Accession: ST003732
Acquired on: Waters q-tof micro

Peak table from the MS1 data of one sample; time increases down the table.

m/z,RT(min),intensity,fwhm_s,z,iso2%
642.578,6.06,1.6e3,2,-,-
878.698,6.06,1.0e4,3,1,-
666.634,6.06,1.7e3,3,1,-
920.708,6.06,3.7e3,3,1,-
671.614,6.06,2.2e3,2,-,-
688.613,6.07,2.1e3,4,1,-
618.572,6.07,1.6e3,2,-,-
753.413,6.07,1.4e3,2,-,-
593.599,6.07,3.7e3,2,-,-
596.599,6.07,2.6e3,3,1,-
918.692,6.07,5.2e3,3,1,-
830.680,6.07,3.2e3,3,-,-
685.516,6.07,2.9e3,2,1,-
701.409,6.07,1.5e3,6,1,-
874.664,6.08,4.8e3,2,1,-
710.384,6.08,4.0e3,7,-,-
721.506,6.08,3.5e3,20,-,-
669.541,6.08,2.1e3,2,-,-
892.643,6.08,2.1e3,3,-,-
890.641,6.08,1.6e3,2,-,-
891.652,6.09,3.3e3,2,1,-
664.584,6.09,1.5e3,1,-,-
616.602,6.09,6.6e3,3,1,-
656.595,6.09,5.7e3,2,-,-
839.637,6.09,3.4e3,2,-,-
692.666,6.09,3.2e3,3,1,-
634.615,6.09,2.8e3,1,1,-
848.685,6.09,2.7e3,2,-,-
894.692,6.10,3.2e3,3,-,-
617.622,6.10,1.5e3,2,-,-
829.692,6.10,7.7e3,7,-,-
834.679,6.10,6.8e3,2,-,-
850.663,6.10,3.8e3,3,1,-
840.611,6.10,1.7e3,1,-,-
184.074,6.10,1.5e3,3,-,-
836.665,6.10,1.4e3,2,-,-
812.697,6.10,8.3e3,2,1,-
672.569,6.10,3.9e3,3,-,-
840.649,6.10,1.4e3,2,-,-
790.560,6.11,5.5e3,16,-,-
814.623,6.11,3.3e3,2,1,-
657.584,6.11,3.3e3,2,1,-
650.637,6.11,2.6e3,2,-,-
722.507,6.11,1.9e3,8,-,-
800.657,6.11,1.4e3,2,-,-
845.660,6.11,1.4e3,3,-,-
798.634,6.11,5.9e3,2,1,-
695.539,6.11,2.4e3,3,1,-
840.569,6.11,1.9e3,3,-,-
838.555,6.11,1.6e3,3,-,-
784.626,6.11,2.6e3,2,-,-
649.632,6.12,3.6e3,4,-,-
809.621,6.12,1.7e3,2,-,-
736.539,6.12,1.5e3,3,-,-
838.637,6.12,1.6e3,1,-,-
786.608,6.12,1.5e3,3,-,-
809.657,6.12,1.3e3,1,-,-
706.678,6.12,2.2e3,3,1,-
810.622,6.12,1.7e3,2,-,-
648.627,6.13,7.0e3,7,-,-
812.541,6.13,1.5e3,2,1,-
686.584,6.13,3.4e3,7,1,-
670.610,6.14,5.9e3,3,1,-
825.647,6.14,1.4e3,2,-,-
762.603,6.14,1.3e3,1,-,-
709.381,6.14,8.6e3,7,-,-
840.579,6.14,1.4e3,3,-,-
808.621,6.14,7.4e3,3,1,-
711.380,6.14,4.9e3,7,1,-
786.679,6.15,4.4e3,2,1,18
605.534,6.15,2.3e3,1,-,-
1184.085,6.15,1.9e3,2,1,-
777.416,6.15,1.6e3,4,-,-
752.407,6.15,5.2e3,7,1,-
620.511,6.15,4.6e3,3,1,16
751.411,6.15,3.9e3,7,-,-
722.508,6.15,2.2e3,5,1,-
630.573,6.15,1.8e3,2,-,-
631.573,6.15,1.6e3,2,-,-
809.672,6.15,1.4e3,2,-,-
673.563,6.15,1.5e3,4,-,-
656.594,6.16,4.0e3,2,-,-
760.593,6.16,3.1e3,6,-,-
582.546,6.16,3.0e3,2,1,-
787.694,6.16,1.4e3,2,-,-
758.605,6.16,7.7e3,5,-,-
750.407,6.16,7.6e3,8,-,-
616.600,6.16,2.7e3,2,-,-
1048.773,6.16,1.9e3,2,1,-
692.660,6.16,1.6e3,1,-,-
709.505,6.16,1.5e3,1,1,-
563.539,6.16,1.0e4,3,1,10
581.550,6.16,8.1e3,4,1,12
946.725,6.16,4.9e3,2,1,26
593.489,6.17,5.0e3,3,1,-
1158.059,6.17,2.8e3,2,1,37
753.427,6.17,2.7e3,1,-,-
780.578,6.17,1.4e3,4,-,-
338.343,6.17,3.2e3,4,-,-
878.663,6.17,2.1e3,2,1,-
